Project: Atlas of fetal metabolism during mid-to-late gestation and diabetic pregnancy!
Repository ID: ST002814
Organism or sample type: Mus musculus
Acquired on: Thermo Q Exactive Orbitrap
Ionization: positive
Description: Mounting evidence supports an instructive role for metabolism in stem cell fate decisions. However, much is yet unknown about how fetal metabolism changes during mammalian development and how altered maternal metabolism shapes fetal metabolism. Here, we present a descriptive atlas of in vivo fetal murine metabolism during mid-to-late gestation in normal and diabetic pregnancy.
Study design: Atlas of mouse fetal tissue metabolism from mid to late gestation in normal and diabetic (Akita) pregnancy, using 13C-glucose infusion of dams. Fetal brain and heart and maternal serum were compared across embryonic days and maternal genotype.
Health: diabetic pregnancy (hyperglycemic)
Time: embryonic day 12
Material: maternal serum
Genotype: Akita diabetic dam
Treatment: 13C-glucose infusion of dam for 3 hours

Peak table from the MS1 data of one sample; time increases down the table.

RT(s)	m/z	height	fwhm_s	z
154	243.0966	6.8e4	31	-
154	123.0611	5.8e4	19	-
154	476.1655	3.7e4	19	-
157	154.0494	2.1e5	35	-
157	159.1123	9.3e4	65	-
157	175.0474	9.3e4	22	-
157	153.1155	6.6e4	26	-
157	202.2563	5.2e4	22	-
157	212.1031	4.3e4	51	-
157	265.0786	3.8e4	29	-
160	150.0579	1.8e5	35	-
160	123.0196	1.8e5	22	-
160	130.0860	1.6e5	56	-
160	256.2988	9.9e4	38	-
160	304.2986	9.2e4	44	-
160	123.0512	7.2e4	19	-
160	425.3356	5.1e4	32	-
160	202.1893	4.3e4	22	-
160	244.9967	2.5e4	28	-
164	176.0371	3.3e5	51	-
164	190.0857	1.2e5	38	-
164	178.0528	1.2e5	60	-
164	434.3356	7.3e4	26	-
164	282.3350	6.3e4	28	-
164	123.0737	4.0e4	13	-
164	236.0722	4.0e4	61	-
164	197.0568	3.6e4	29	-
164	191.1101	3.6e4	90	-
164	151.1113	3.5e4	115	-
164	202.1697	3.5e4	22	-
164	350.1696	3.1e4	32	-
167	380.0854	1.0e5	54	-
167	262.0231	9.1e4	44	-
167	116.0706	8.6e4	70	-
167	153.0856	6.3e4	32	-
167	160.0422	5.5e4	47	-
167	130.0648	4.9e4	51	-
167	127.0387	3.1e4	29	-
170	233.0912	3.3e5	44	1
170	309.3250	1.9e5	47	1
170	146.0807	1.8e5	57	-
170	271.0736	1.6e5	41	-
170	206.0842	1.5e5	29	-
170	282.2296	1.1e5	13	-
170	231.1331	8.1e4	54	-
170	212.0631	5.6e4	16	-
170	122.0810	4.2e4	134	-
170	277.0631	3.8e4	32	-
170	166.0468	3.2e4	35	-
170	102.0914	3.0e4	241	-
170	291.1904	2.8e4	16	-
170	199.1687	2.2e4	109	-
173	190.1068	3.5e5	157	-
173	330.1686	3.4e4	115	-
173	219.0792	2.8e4	38	-
173	304.2471	2.7e4	45	-
173	160.1076	2.5e4	26	-
173	288.2521	2.4e4	35	-
173	212.0806	2.3e4	41	-
173	295.3097	2.2e4	26	-
176	148.1327	2.8e5	41	1
176	232.1535	2.6e5	54	1
176	139.0498	1.3e5	71	-
176	211.1434	4.3e4	54	-
176	170.0807	3.9e4	51	-
176	208.0633	2.3e4	55	-
180	286.1023	1.6e5	35	-
180	142.0859	1.3e5	45	-
180	118.1226	4.9e4	35	-
180	128.0704	3.3e4	64	-
180	85.0651	2.6e4	29	-
180	189.1228	1.8e4	55	-
183	281.2941	2.5e5	45	-
183	151.0610	9.1e4	41	-
183	168.1014	7.1e4	41	-
183	109.0318	6.2e4	29	-
183	168.0651	6.2e4	32	-
183	154.0610	5.7e4	57	-
183	240.1011	4.4e4	35	-
183	462.1498	3.2e4	19	-
183	229.0811	3.1e4	32	-
183	137.0454	2.3e4	38	-
183	879.7352	2.2e4	22	-
183	256.0580	2.0e4	45	-
183	948.7955	1.7e4	22	-
186	169.0603	1.7e5	45	-
186	219.0177	8.9e4	48	-
186	283.1027	7.8e4	41	-
186	188.0700	6.4e4	57	-
186	113.0346	5.5e4	35	-
186	134.0808	3.7e4	54	-
186	113.0709	2.4e4	35	-
189	221.0146	3.2e4	38	-
189	246.0729	2.7e4	35	-
189	377.1441	2.6e4	38	-
189	102.0552	2.4e4	51	-
189	172.0422	1.7e4	38	-
189	184.0962	1.4e4	48	-
192	251.1381	2.3e4	25	-
192	240.9994	2.3e4	41	-
192	236.0441	1.8e4	32	-
192	189.1480	1.7e4	68	-
192	401.2459	1.6e4	71	-
195	224.0910	3.1e5	51	1
195	223.1070	2.2e5	38	1
195	217.1175	1.1e5	58	-
195	309.1433	8.5e4	35	1
195	212.0608	7.6e4	70	-
195	228.0620	6.3e4	32	-
195	244.0362	4.5e4	29	-
195	160.0752	4.4e4	38	-
195	237.1226	4.2e4	38	-
195	192.0649	3.7e4	35	-
195	434.0370	2.1e4	74	-
195	215.1383	2.0e4	67	-
195	327.1538	1.9e4	32	-
195	180.1013	1.7e4	64	-
195	187.1072	1.6e4	55	-
195	250.0441	1.5e4	16	-
195	241.0923	1.5e4	22	-
199	261.0278	4.5e4	55	-
199	136.0754	3.0e4	54	-
199	182.0807	2.3e4	54	-
199	282.3318	1.9e4	19	-
202	242.0992	8.7e4	42	-
202	150.1121	4.6e4	51	-
202	268.1031	2.7e4	39	-
202	293.1347	2.6e4	48	-
202	146.9799	2.5e4	96	-
202	255.1217	2.4e4	51	-
202	161.0997	2.1e4	51	-
202	104.0825	1.2e4	13	-
202	145.0491	1.1e4	19	-
205	212.0115	7.2e4	38	-
205	212.1300	6.0e4	25	-
205	177.1115	3.1e4	115	-
205	231.0833	2.4e4	22	-
205	133.9857	2.4e4	39	-
205	339.0994	2.2e4	22	-
205	262.1924	1.7e4	39	-
205	227.1017	1.4e4	32	-
205	188.9572	1.1e4	25	-
208	257.1122	3.6e4	42	-
208	271.1531	3.4e4	61	-
208	228.2678	3.0e4	48	-
208	88.0219	2.7e4	32	-
208	253.2630	2.3e4	45	-
208	189.1129	2.3e4	130	-
208	195.0735	2.1e4	45	-
208	267.0965	2.0e4	36	-
208	391.9591	2.0e4	45	-
208	156.0415	1.9e4	16	-
208	122.0269	1.8e4	73	-
208	620.3149	1.8e4	13	-
208	83.0607	1.1e4	13	-
211	258.1075	1.2e5	42	1
211	256.1646	8.7e4	134	-
211	124.0391	6.8e4	48	-
211	257.9798	4.2e4	26	-
211	234.1498	3.4e4	48	-
211	151.0862	3.0e4	36	-
211	380.0718	2.8e4	51	-
211	248.0692	2.5e4	19	-
211	191.0479	2.1e4	32	-
211	246.0965	1.4e4	35	-
211	197.1280	1.4e4	32	-
214	160.0964	2.4e5	105	-
214	145.0968	4.0e4	71	-
214	174.0755	3.5e4	93	-
214	342.2009	3.1e4	99	-
214	134.0100	2.1e4	29	-
214	134.0320	1.3e4	16	-
214	313.9822	1.3e4	16	-
218	167.0446	1.2e5	42	1
218	200.1640	8.2e4	36	-
218	212.0731	2.5e4	23	-
218	212.1380	1.9e4	83	-
221	256.1476	2.6e5	39	-
221	251.1311	1.9e5	39	-
221	218.1379	1.7e5	55	-
221	242.1127	1.1e5	48	-
221	171.0758	1.1e5	51	-
221	126.0660	6.6e4	45	-
221	213.0517	4.9e4	36	-
221	90.0552	3.8e4	64	-
221	371.1579	2.8e4	26	-
221	217.0813	2.5e4	96	-
221	179.0907	1.6e4	39	-
221	389.1691	1.4e4	13	-
221	257.1679	1.3e4	32	-
224	252.1343	1.2e5	45	-
224	253.1375	1.0e5	39	-
224	114.0522	6.9e4	16	-
224	114.0785	6.8e4	13	-
224	212.0588	6.1e4	29	-
224	276.1796	5.0e4	83	-
224	255.1438	4.3e4	45	-
224	384.1783	4.2e4	55	-
224	114.0603	3.7e4	45	-
224	234.9817	3.3e4	35	-
224	139.0420	3.0e4	36	-
224	136.0614	2.7e4	45	-
224	293.2574	2.6e4	36	-
224	245.1487	2.5e4	112	-
224	271.0922	2.5e4	48	-
224	395.3364	2.5e4	29	-
224	114.0733	2.4e4	20	-
224	290.2677	1.5e4	64	-
224	137.1321	1.5e4	61	-
224	135.0752	1.4e4	20	-
224	262.1430	1.3e4	29	-
228	114.0550	3.0e5	20	1
228	176.0700	1.6e5	35	1
228	114.0617	6.0e4	16	-
228	186.0754	3.5e4	45	-
228	182.1018	2.8e4	48	-
228	158.0948	2.5e4	17	-
228	210.1332	2.0e4	36	-
228	160.0599	1.9e4	32	-
228	152.0563	1.5e4	22	-
231	176.0912	6.8e4	87	-
231	158.1381	4.3e4	23	-
231	219.1412	2.8e4	51	-
231	165.1130	2.8e4	225	-
231	114.0597	2.4e4	16	-
231	401.1006	2.4e4	36	-
231	182.0476	1.4e4	20	-
234	141.0654	2.6e5	23	-
234	168.0319	1.4e5	35	-
234	115.0632	1.3e5	32	-
234	114.0797	1.2e5	32	-
234	114.0979	1.1e5	13	-
234	146.1172	7.2e4	51	-
234	114.0703	6.4e4	32	-
234	115.0865	4.6e4	23	-
234	313.1744	4.6e4	118	-
234	190.0140	4.6e4	39	-
234	241.0420	3.7e4	52	-
234	158.1707	3.5e4	42	-
234	334.1576	3.5e4	55	-
234	352.1963	2.2e4	29	-
234	212.1352	2.1e4	48	-
234	415.2095	1.6e4	58	-
234	106.0863	1.6e4	61	-
237	229.1538	2.0e5	55	-
237	181.0522	1.7e5	39	1
237	325.1526	1.6e5	32	-
237	227.1240	1.3e5	22	-
237	259.0526	1.1e5	45	1
237	241.1537	1.1e5	118	1
237	149.0804	1.0e5	32	-
237	199.1560	1.0e5	19	2
237	328.1377	8.2e4	54	1
237	136.0478	6.9e4	36	-
237	276.1947	6.7e4	128	-
237	185.0569	4.2e4	39	-
237	211.9955	3.9e4	39	-
237	175.1073	2.9e4	52	-
237	339.1396	2.8e4	22	-
237	156.0650	2.0e4	54	-
237	254.1223	1.8e4	16	-
237	338.1696	1.7e4	22	-
237	217.1791	1.1e4	39	-
241	300.1194	2.5e5	48	1
241	166.1437	1.6e5	32	-
241	200.2366	1.2e5	35	1
241	114.0339	1.1e5	36	-
241	148.1327	1.1e5	19	-
241	212.0838	8.7e4	118	-
241	103.0542	8.4e4	16	-
241	166.0565	7.1e4	22	-
241	237.0862	6.7e4	25	-
241	114.0994	6.5e4	32	-
241	276.1430	5.8e4	32	-
241	158.0963	5.4e4	25	-
241	346.1301	4.6e4	19	-
241	214.0500	4.2e4	22	-
241	219.1736	4.0e4	275	-
241	208.1173	4.0e4	39	-
241	652.3735	3.7e4	32	-
241	333.1099	3.7e4	29	-
241	355.0919	3.7e4	29	-
241	166.1164	3.5e4	29	-
241	158.1239	3.4e4	39	-
241	158.1105	3.3e4	29	-
241	113.0597	3.3e4	52	-
241	212.0807	3.0e4	61	-
241	131.0700	2.8e4	39	-
241	107.0491	2.5e4	29	-
241	324.1274	2.5e4	32	-
241	282.1630	2.4e4	25	-
241	152.0372	2.0e4	32	-
241	423.0824	1.9e4	39	-
241	200.0912	1.8e4	61	-
241	236.1119	1.8e4	71	-
241	365.2055	1.7e4	64	-
241	446.0685	1.7e4	26	-
241	162.0544	1.2e4	32	-
244	331.1637	2.6e5	19	1
244	226.0814	2.4e5	35	1
244	404.2163	1.4e5	29	1
244	167.0830	1.1e5	29	-
244	212.0623	9.7e4	38	-
244	149.0593	9.4e4	25	-
244	138.0545	7.0e4	35	-
244	297.1635	6.9e4	29	-
244	131.0489	5.5e4	25	-
244	241.1060	5.5e4	52	-
244	190.0857	5.1e4	29	-
244	158.0643	4.3e4	39	-
244	447.3572	4.0e4	22	-
244	336.1905	3.8e4	38	-
244	472.1793	3.6e4	19	-
244	215.1019	3.1e4	64	-
244	143.1176	3.1e4	35	-
244	322.1011	3.0e4	48	-
244	299.1699	2.6e4	38	-
244	91.0538	2.6e4	22	-
244	158.1226	2.5e4	32	-
244	207.1122	2.2e4	22	-
244	526.2156	2.2e4	16	-
244	350.1348	2.1e4	22	-
244	316.1604	2.1e4	58	-
244	214.1372	1.9e4	19	-
244	114.0832	1.8e4	22	-
244	181.0853	1.6e4	45	-
244	548.2939	1.6e4	19	-
244	361.1378	1.5e4	35	-
247	166.1098	3.1e5	25	1
247	166.0930	1.9e5	25	-
247	300.1735	1.7e5	32	-
247	188.0675	1.7e5	32	-
247	298.1133	1.5e5	38	1
247	210.0495	9.7e4	32	-
247	214.0984	9.2e4	99	-
247	212.0132	9.0e4	29	-
247	302.1585	8.4e4	22	-
247	166.0595	7.9e4	13	-
247	266.1394	7.3e4	22	-
247	166.0763	6.0e4	29	-
247	118.0651	6.0e4	26	-
247	338.0855	4.8e4	38	-
247	215.0935	4.6e4	106	-
247	120.0950	4.4e4	29	-
247	327.1539	3.9e4	22	-
247	166.0970	3.9e4	45	-
247	163.0788	3.8e4	35	-
247	244.0625	3.7e4	25	-
247	406.1315	3.4e4	16	-
247	120.0460	3.4e4	22	-
247	171.1371	3.1e4	77	-
247	212.1079	2.8e4	32	-
247	77.0383	2.7e4	25	-
247	257.0837	2.6e4	19	-
247	230.1571	2.6e4	45	-
247	150.0757	2.2e4	29	-
247	269.1485	2.2e4	32	-
247	410.2154	1.9e4	22	-
247	178.0351	1.8e4	58	-
247	117.1021	1.6e4	48	-
247	104.0597	1.5e4	39	-
250	258.0800	8.6e4	26	-
250	212.1049	8.4e4	48	-
250	175.0706	6.5e4	26	-
250	212.1037	5.9e4	97	-
250	88.0842	4.9e4	26	-
250	446.2169	4.6e4	13	-
250	301.1380	4.6e4	32	-
250	194.0475	4.3e4	29	-
250	184.1173	3.3e4	29	-
250	195.0873	3.1e4	99	-
250	137.0980	2.6e4	19	-
250	227.1381	2.6e4	42	-
250	339.0890	2.6e4	42	-
250	244.1170	2.2e4	93	-
250	247.0916	2.2e4	16	-
250	480.1600	2.0e4	22	-
250	183.0412	1.7e4	58	-
253	119.0702	2.0e5	22	-
253	159.0622	8.0e4	26	-
253	298.1657	7.3e4	22	-
253	281.1391	6.2e4	19	-
253	101.0599	5.1e4	22	-
253	88.0796	3.7e4	13	-
253	252.0528	3.3e4	29	-
253	476.2582	2.4e4	26	-
253	255.1338	2.0e4	19	-
253	212.1179	1.9e4	16	-
253	322.1557	1.3e4	23	-
256	254.1396	1.2e5	19	-
256	212.1281	1.1e5	52	-
256	412.2327	8.7e4	16	-
256	299.1620	8.5e4	13	-
256	212.0859	6.1e4	67	-
256	212.0579	5.7e4	23	-
256	252.1240	5.6e4	19	-
256	372.1470	4.7e4	19	-
256	144.0795	3.1e4	38	-
256	316.1354	2.8e4	35	-
256	212.1109	2.7e4	45	-
